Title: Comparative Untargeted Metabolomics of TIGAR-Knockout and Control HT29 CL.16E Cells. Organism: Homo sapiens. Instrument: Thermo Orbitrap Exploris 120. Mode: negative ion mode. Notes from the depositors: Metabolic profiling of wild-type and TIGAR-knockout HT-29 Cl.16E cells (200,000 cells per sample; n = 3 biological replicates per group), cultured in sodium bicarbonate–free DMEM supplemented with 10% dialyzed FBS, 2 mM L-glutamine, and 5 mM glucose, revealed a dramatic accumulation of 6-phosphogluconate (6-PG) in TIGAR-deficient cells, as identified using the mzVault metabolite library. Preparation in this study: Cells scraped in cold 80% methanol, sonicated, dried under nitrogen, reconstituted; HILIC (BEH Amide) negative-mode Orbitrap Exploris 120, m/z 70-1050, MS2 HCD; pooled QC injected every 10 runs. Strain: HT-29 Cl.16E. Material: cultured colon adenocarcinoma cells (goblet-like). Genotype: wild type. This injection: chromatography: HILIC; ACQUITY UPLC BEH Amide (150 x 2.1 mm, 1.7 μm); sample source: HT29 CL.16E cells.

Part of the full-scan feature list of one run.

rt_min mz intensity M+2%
3.50 129.031 4.1e6 -
3.50 95.976 3.8e6 -
3.50 304.037 3.5e6 -
3.50 392.040 2.9e6 -
3.50 272.125 2.8e6 -
3.50 334.035 2.6e6 -
3.50 134.895 2.5e6 -
3.50 103.004 2.2e6 -
3.50 417.039 1.9e6 -
3.50 73.029 1.9e6 -
3.50 103.040 1.7e6 -
3.50 243.062 1.6e6 -
3.50 155.010 1.5e6 -
3.50 494.252 1.5e6 -
3.50 530.302 1.4e6 -
3.50 328.151 1.3e6 -
3.50 402.039 1.3e6 -
3.50 331.038 1.2e6 -
3.50 209.057 1.2e6 -
3.50 115.010 1.1e6 -
3.50 235.039 1.0e6 -
3.50 195.811 9.1e5 -
3.50 134.866 8.8e5 -
3.50 100.023 8.3e5 -
3.50 169.062 8.2e5 -
3.50 136.892 8.2e5 -
3.50 294.002 7.0e5 -
3.50 217.119 6.5e5 -
3.50 196.025 6.4e5 -
3.50 133.014 6.4e5 -
3.50 216.088 5.2e5 -
3.50 124.007 4.7e5 -
3.50 458.203 4.5e5 -
3.50 532.299 4.4e5 -
3.50 254.080 5.2e6 29
3.50 186.114 2.5e6 -
3.50 338.172 2.2e6 -
3.50 130.051 2.1e6 -
3.50 292.005 1.7e6 -
3.50 276.062 1.5e6 -
3.50 197.808 1.2e6 -
3.50 528.286 1.1e6 -
3.50 314.161 8.0e5 -
3.50 664.419 7.9e5 -
3.50 142.051 7.5e5 -
3.50 199.038 6.8e5 -
3.50 79.957 5.0e5 -
3.51 75.009 3.1e6 -
3.51 78.959 4.3e6 -
3.51 459.059 3.2e6 -
3.51 212.023 2.9e6 -
3.51 219.101 2.2e6 -
3.51 584.357 1.8e6 -
3.51 165.991 7.1e5 -
3.51 426.038 6.8e5 -
3.51 333.092 6.7e5 -
3.51 739.452 6.4e5 -
3.51 531.305 4.5e5 -
3.52 203.087 3.5e6 -
3.52 483.095 2.8e6 -
3.52 396.081 2.4e6 -
3.52 427.069 2.3e6 -
3.52 394.088 2.0e6 -
3.52 289.102 1.9e6 -
3.52 119.035 1.7e6 -
3.52 435.251 1.6e6 -
3.52 240.085 1.6e6 -
3.52 460.043 1.4e6 -
3.52 713.436 9.2e5 -
3.52 380.092 8.1e5 -
3.52 397.065 7.1e5 -
3.52 342.024 6.4e5 -
3.52 503.102 6.3e5 -
3.52 312.030 5.9e5 -
3.52 228.063 5.7e5 -
3.52 305.009 5.5e5 -
3.52 116.935 5.2e5 -
3.52 413.061 5.1e5 -
3.52 428.053 4.5e5 -
3.52 582.341 4.0e6 -
3.52 150.980 2.2e6 -
3.52 300.039 1.4e6 -
3.52 674.344 1.2e6 -
3.52 487.094 1.1e6 -
3.52 315.012 1.1e6 -
3.52 614.100 1.1e6 -
3.52 223.013 8.7e5 -
3.52 548.091 8.4e5 -
3.52 321.051 7.5e5 -
3.52 400.076 6.2e5 -
3.52 487.079 4.4e5 -
3.53 255.233 5.0e6 -
3.53 76.970 4.4e6 -
3.53 96.970 3.9e6 -
3.53 306.999 3.6e6 -
3.53 135.945 2.6e6 -
3.53 281.249 1.6e6 -
3.53 344.954 1.6e6 -
3.53 198.992 1.0e6 -
3.53 122.976 9.1e5 -
